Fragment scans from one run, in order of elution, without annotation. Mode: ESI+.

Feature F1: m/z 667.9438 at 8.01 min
89.066 (172), 99.088 (251), 108.092 (198), 117.096 (999), 131.074 (329), 133.089 (234), 157.105 (296), 175.137 (415), 255.160 (198), 291.218 (191), 313.199 (402), 389.252 (283), 391.232 (232), 405.208 (275), 634.417 (687), 634.915 (503), 635.402 (174), 637.383 (286), 664.413 (453), 664.921 (468), 665.424 (503), 665.488 (269), 665.911 (215), 666.422 (318)

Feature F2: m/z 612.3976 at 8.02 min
81.076 (15), 87.048 (20), 101.101 (17), 117.096 (49), 175.135 (21), 233.179 (16), 279.230 (13), 313.167 (15), 313.202 (14), 331.179 (13), 389.205 (25), 389.255 (15), 429.284 (14), 447.258 (19), 505.301 (23), 563.343 (16), 583.392 (46), 583.914 (14), 584.380 (16), 610.018 (18), 612.397 (999)

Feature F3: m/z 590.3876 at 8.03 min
99.083 (63), 117.096 (154), 157.107 (55), 157.127 (58), 175.138 (108), 554.374 (540), 554.878 (328), 555.373 (69), 555.880 (53), 590.383 (999)

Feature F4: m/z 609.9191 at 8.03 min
87.050 (327), 95.091 (201), 115.078 (280), 117.060 (253), 117.095 (494), 157.109 (205), 157.124 (298), 175.138 (284), 233.176 (212), 279.228 (187), 389.208 (246), 389.245 (244), 447.257 (316), 447.300 (225), 505.298 (205), 547.696 (262), 552.362 (230), 563.349 (174), 576.390 (178), 583.397 (999), 583.895 (370), 606.418 (485), 606.725 (656), 606.911 (372), 607.058 (444), 607.403 (223)

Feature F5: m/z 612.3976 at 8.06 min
87.051 (11), 99.086 (12), 115.081 (9), 117.058 (19), 117.095 (44), 133.089 (13), 157.131 (12), 175.137 (27), 233.179 (16), 279.238 (12), 313.198 (14), 331.180 (19), 389.219 (15), 389.253 (14), 429.288 (9), 447.259 (31), 485.359 (10), 505.322 (14), 563.340 (23), 576.382 (11), 583.395 (38), 583.897 (34), 609.363 (12), 609.445 (11), 612.398 (999)

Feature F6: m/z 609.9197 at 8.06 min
81.035 (201), 108.091 (260), 117.058 (371), 117.093 (503), 157.126 (607), 175.136 (366), 233.178 (472), 255.168 (209), 313.196 (339), 326.218 (350), 327.208 (220), 331.210 (230), 389.216 (641), 389.256 (300), 390.220 (204), 447.261 (347), 447.294 (384), 505.300 (355), 563.335 (276), 576.402 (209), 583.336 (204), 583.390 (999), 583.898 (790), 606.409 (445), 606.911 (379), 607.058 (257), 607.399 (509), 608.375 (265)

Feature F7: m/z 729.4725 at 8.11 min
87.051 (13), 99.085 (22), 103.044 (15), 117.095 (67), 131.075 (15), 133.090 (11), 157.109 (41), 158.078 (10), 175.138 (71), 186.129 (37), 233.179 (25), 313.202 (14), 333.156 (13), 389.251 (19), 391.196 (24), 429.284 (10), 447.290 (18), 449.240 (22), 505.342 (10), 507.282 (18), 563.378 (12), 565.325 (19), 623.365 (12), 624.371 (9), 681.403 (25), 700.474 (10), 700.976 (12), 729.471 (999)

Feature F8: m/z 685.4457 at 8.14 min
81.037 (9), 103.044 (21), 117.095 (51), 131.074 (10), 147.071 (9), 157.106 (15), 157.127 (13), 172.094 (10), 175.137 (45), 186.131 (20), 233.178 (17), 255.160 (13), 291.221 (10), 313.200 (15), 331.210 (10), 361.186 (17), 371.243 (9), 389.251 (21), 419.226 (16), 447.296 (20), 477.268 (30), 535.316 (17), 593.349 (24), 594.356 (13), 651.390 (34), 656.444 (9), 656.948 (10), 685.445 (999)

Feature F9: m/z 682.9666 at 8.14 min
99.085 (354), 103.044 (333), 115.082 (293), 117.096 (999), 131.074 (259), 157.107 (359), 157.126 (234), 175.137 (907), 176.141 (275), 186.130 (367), 205.113 (250), 233.178 (730), 303.141 (222), 331.211 (270), 361.184 (354), 389.254 (440), 419.226 (275), 420.237 (234), 477.266 (523), 535.309 (364), 593.348 (466), 651.392 (462), 652.403 (253), 656.438 (517), 656.950 (273), 679.460 (625), 679.965 (218), 680.451 (217)

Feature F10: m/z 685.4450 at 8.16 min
87.049 (13), 99.086 (13), 103.044 (21), 108.092 (10), 117.096 (53), 131.074 (14), 157.105 (18), 175.135 (30), 186.128 (17), 205.108 (13), 215.149 (9), 233.178 (21), 255.163 (12), 313.204 (14), 331.212 (11), 361.183 (23), 389.256 (12), 419.226 (13), 447.293 (22), 477.270 (20), 505.336 (12), 535.308 (21), 536.308 (11), 593.352 (17), 651.397 (20), 656.440 (11), 656.944 (10), 685.445 (999)

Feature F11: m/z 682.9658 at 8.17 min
81.037 (167), 99.086 (248), 103.045 (372), 115.081 (205), 117.097 (985), 147.070 (215), 157.129 (280), 175.137 (526), 233.176 (469), 303.144 (167), 313.201 (165), 361.189 (249), 371.242 (194), 389.254 (289), 419.224 (309), 420.232 (163), 447.293 (206), 505.337 (183), 535.312 (334), 593.352 (292), 651.393 (370), 652.383 (183), 656.445 (321), 656.953 (194), 679.458 (999), 679.954 (280), 680.473 (209), 681.420 (169)

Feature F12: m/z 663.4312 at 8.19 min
59.056 (9), 87.050 (12), 99.087 (17), 103.044 (23), 115.080 (12), 117.095 (41), 133.089 (10), 157.126 (24), 161.084 (9), 175.136 (31), 186.130 (10), 219.128 (11), 233.179 (28), 331.210 (11), 375.198 (25), 389.254 (14), 433.241 (18), 447.292 (11), 487.327 (10), 491.286 (25), 505.330 (10), 549.325 (13), 607.371 (16), 608.350 (9), 634.434 (21), 660.443 (13), 661.464 (35), 663.431 (999)

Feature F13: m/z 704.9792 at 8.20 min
99.085 (49), 103.044 (75), 108.090 (94), 115.081 (67), 117.094 (359), 131.073 (90), 133.088 (42), 157.126 (162), 175.135 (156), 186.131 (69), 233.178 (161), 331.216 (43), 347.174 (40), 423.331 (106), 463.253 (111), 521.293 (49), 579.329 (43), 637.383 (47), 678.970 (42), 695.415 (75), 700.956 (135), 701.471 (999), 701.975 (259), 702.472 (160), 702.975 (77), 703.414 (67)

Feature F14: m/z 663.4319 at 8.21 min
87.048 (15), 103.044 (12), 117.096 (34), 133.089 (22), 157.110 (14), 157.129 (18), 175.136 (33), 186.128 (14), 210.047 (12), 233.175 (19), 255.154 (13), 259.117 (12), 313.197 (16), 317.158 (25), 375.198 (49), 389.251 (18), 390.259 (12), 433.239 (35), 447.293 (25), 491.273 (12), 549.326 (19), 607.361 (20), 634.431 (24), 634.925 (15), 660.103 (11), 660.445 (22), 661.465 (28), 663.431 (999)

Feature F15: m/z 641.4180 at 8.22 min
99.083 (15), 103.043 (13), 115.079 (20), 117.059 (18), 117.096 (67), 157.124 (12), 175.137 (44), 291.224 (13), 313.203 (26), 331.173 (14), 331.209 (15), 371.243 (13), 389.216 (30), 447.259 (20), 447.297 (15), 505.299 (15), 505.337 (23), 545.353 (15), 581.384 (39), 581.715 (26), 582.058 (16), 593.381 (14), 606.400 (17), 612.416 (44), 612.911 (22), 621.402 (14), 623.375 (13), 641.419 (999)

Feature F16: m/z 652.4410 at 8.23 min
87.048 (208), 99.087 (239), 103.044 (352), 108.090 (231), 115.082 (557), 117.096 (681), 131.074 (218), 175.137 (836), 233.176 (202), 313.205 (205), 375.191 (305), 389.246 (205), 433.243 (239), 505.339 (224), 549.322 (300), 596.047 (268), 596.388 (360), 607.382 (294), 612.903 (208), 619.413 (221), 648.906 (376), 649.415 (839), 649.932 (468), 650.075 (455), 650.416 (999), 650.752 (287)

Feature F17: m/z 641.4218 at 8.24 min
81.036 (11), 99.086 (27), 108.090 (12), 117.059 (36), 117.096 (32), 157.109 (16), 157.127 (17), 175.136 (39), 233.176 (11), 331.213 (16), 389.216 (32), 389.253 (22), 419.269 (11), 429.286 (11), 447.259 (21), 447.292 (21), 448.272 (10), 503.308 (10), 505.304 (32), 505.343 (13), 545.365 (10), 563.343 (19), 581.383 (14), 612.417 (36), 612.919 (29), 613.410 (10), 621.382 (18), 641.420 (999)

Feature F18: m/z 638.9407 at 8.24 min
87.050 (353), 99.082 (227), 115.078 (414), 117.060 (427), 117.097 (999), 131.072 (221), 157.128 (240), 175.100 (230), 175.137 (527), 233.178 (306), 331.176 (385), 331.214 (449), 389.214 (508), 389.254 (255), 447.258 (553), 447.286 (470), 505.324 (351), 563.345 (280), 612.417 (727), 612.919 (739), 613.425 (242), 621.389 (391), 635.405 (470), 635.740 (597), 636.070 (383), 636.409 (251), 637.400 (247), 637.432 (279)

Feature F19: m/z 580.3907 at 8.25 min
117.096 (724), 131.075 (485), 133.092 (231), 157.110 (207), 175.133 (404), 186.130 (228), 233.181 (422), 313.201 (433), 331.213 (527), 371.239 (359), 389.254 (999), 390.255 (244), 426.257 (446), 447.295 (944), 448.300 (236), 481.263 (364), 484.298 (249), 484.804 (220), 505.333 (747), 539.299 (304), 545.369 (205), 563.377 (322), 578.347 (220), 578.665 (215)

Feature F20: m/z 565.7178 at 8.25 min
87.052 (386), 89.063 (250), 99.085 (292), 117.093 (444), 144.083 (298), 157.120 (354), 175.136 (551), 313.206 (496), 331.211 (302), 371.244 (311), 389.250 (950), 437.238 (363), 447.294 (843), 491.801 (302), 495.279 (487), 505.334 (503), 520.819 (246), 549.346 (380), 553.318 (659), 554.332 (276), 562.685 (438), 563.376 (999)

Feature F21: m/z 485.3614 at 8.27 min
483.381 (145), 485.362 (999)

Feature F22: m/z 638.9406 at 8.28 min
99.084 (293), 115.078 (347), 117.060 (565), 117.095 (656), 157.107 (275), 157.127 (256), 175.100 (310), 175.134 (309), 233.180 (296), 389.213 (244), 389.255 (424), 393.087 (253), 447.262 (286), 448.266 (328), 505.296 (227), 525.179 (382), 563.348 (244), 581.244 (964), 582.250 (230), 612.412 (840), 612.918 (511), 622.388 (220), 634.927 (274), 635.427 (999), 635.736 (244), 635.932 (467), 636.076 (312), 637.304 (310)

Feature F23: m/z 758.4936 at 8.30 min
81.035 (13), 99.085 (16), 103.043 (17), 115.080 (21), 117.096 (75), 133.090 (15), 157.109 (26), 157.125 (27), 158.078 (20), 175.136 (66), 186.129 (34), 215.147 (19), 233.179 (39), 235.121 (15), 313.204 (15), 331.213 (14), 389.252 (31), 390.253 (15), 391.195 (18), 447.293 (26), 449.233 (20), 505.334 (16), 507.273 (18), 565.324 (19), 623.364 (19), 681.399 (27), 739.441 (26), 758.492 (999)

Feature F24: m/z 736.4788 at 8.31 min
87.050 (17), 99.084 (15), 103.045 (24), 115.079 (14), 117.096 (72), 157.109 (22), 165.088 (13), 175.137 (46), 186.128 (26), 197.119 (11), 233.176 (27), 313.200 (18), 331.208 (13), 347.170 (15), 371.242 (14), 389.249 (30), 405.212 (23), 445.276 (9), 447.295 (16), 463.253 (24), 505.332 (15), 521.291 (19), 563.378 (10), 579.336 (17), 637.377 (35), 695.420 (32), 707.983 (14), 736.479 (999)

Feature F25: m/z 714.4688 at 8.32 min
81.036 (11), 87.050 (17), 99.085 (11), 103.043 (18), 115.079 (13), 117.096 (55), 157.108 (20), 172.093 (11), 175.136 (36), 186.126 (24), 233.180 (27), 303.143 (11), 313.201 (10), 331.209 (13), 361.188 (13), 389.253 (22), 419.224 (16), 447.296 (17), 477.269 (19), 505.334 (16), 535.305 (19), 563.372 (11), 593.355 (17), 651.393 (20), 652.399 (11), 685.473 (15), 709.436 (26), 714.466 (999)

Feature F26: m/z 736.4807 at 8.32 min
87.048 (13), 99.086 (26), 103.044 (26), 115.080 (16), 117.095 (58), 157.111 (16), 175.137 (63), 186.129 (29), 191.095 (12), 215.152 (11), 233.178 (22), 255.160 (14), 313.201 (23), 347.171 (11), 371.242 (11), 389.253 (37), 405.216 (18), 447.288 (24), 463.249 (22), 505.336 (13), 521.288 (24), 563.381 (14), 579.338 (16), 580.346 (10), 637.388 (20), 695.420 (25), 707.481 (19), 736.479 (999)

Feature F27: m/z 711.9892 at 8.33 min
87.050 (303), 99.086 (208), 103.044 (207), 115.079 (270), 117.096 (999), 157.110 (263), 157.124 (280), 175.137 (865), 176.141 (196), 186.128 (230), 233.176 (379), 313.201 (187), 361.188 (154), 389.256 (390), 419.229 (226), 447.291 (320), 477.267 (274), 535.308 (343), 536.310 (166), 593.354 (162), 594.356 (155), 621.422 (160), 651.393 (368), 679.465 (206), 685.463 (258), 685.967 (189), 708.472 (307), 709.437 (374)

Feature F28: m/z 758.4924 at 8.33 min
87.050 (18), 99.085 (20), 103.045 (25), 115.080 (18), 117.095 (112), 157.110 (31), 157.125 (27), 158.077 (17), 175.136 (76), 186.128 (44), 215.148 (21), 233.179 (19), 235.123 (18), 255.159 (19), 291.219 (18), 331.212 (15), 333.152 (14), 389.253 (49), 447.297 (38), 449.236 (30), 505.334 (21), 507.280 (33), 563.369 (16), 565.321 (31), 623.366 (17), 681.405 (36), 739.443 (33), 758.494 (999)

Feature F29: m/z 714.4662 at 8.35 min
87.050 (11), 99.085 (19), 103.045 (21), 117.096 (59), 131.077 (10), 157.109 (21), 157.127 (18), 175.136 (35), 186.127 (16), 205.108 (13), 233.178 (16), 255.161 (13), 313.201 (20), 331.211 (14), 361.184 (13), 389.252 (28), 419.233 (25), 447.296 (18), 477.265 (21), 505.335 (17), 535.307 (24), 593.352 (22), 621.417 (13), 651.392 (23), 685.467 (11), 709.432 (21), 710.443 (14), 714.466 (999)

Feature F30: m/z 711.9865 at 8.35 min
87.050 (209), 103.043 (172), 115.080 (169), 117.095 (999), 147.069 (260), 157.107 (308), 172.094 (198), 175.136 (630), 186.129 (257), 205.111 (275), 233.179 (356), 313.199 (346), 331.213 (292), 389.250 (362), 419.225 (401), 447.294 (279), 477.265 (247), 535.313 (281), 593.342 (278), 651.408 (302), 685.465 (216), 685.969 (201), 708.477 (627), 708.778 (198), 708.981 (433), 709.125 (399), 709.454 (535), 710.438 (342)

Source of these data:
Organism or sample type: Mus musculus
MS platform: impact
Time: day 0 post-infection
Method: LC-MS C18 positive ESI, maXis Impact
Treatment: uninfected control
Extract: 50% methanol
Material: feces
Health: healthy
Infection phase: pre
Latitude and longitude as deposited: 32.84 N, 117.26 W
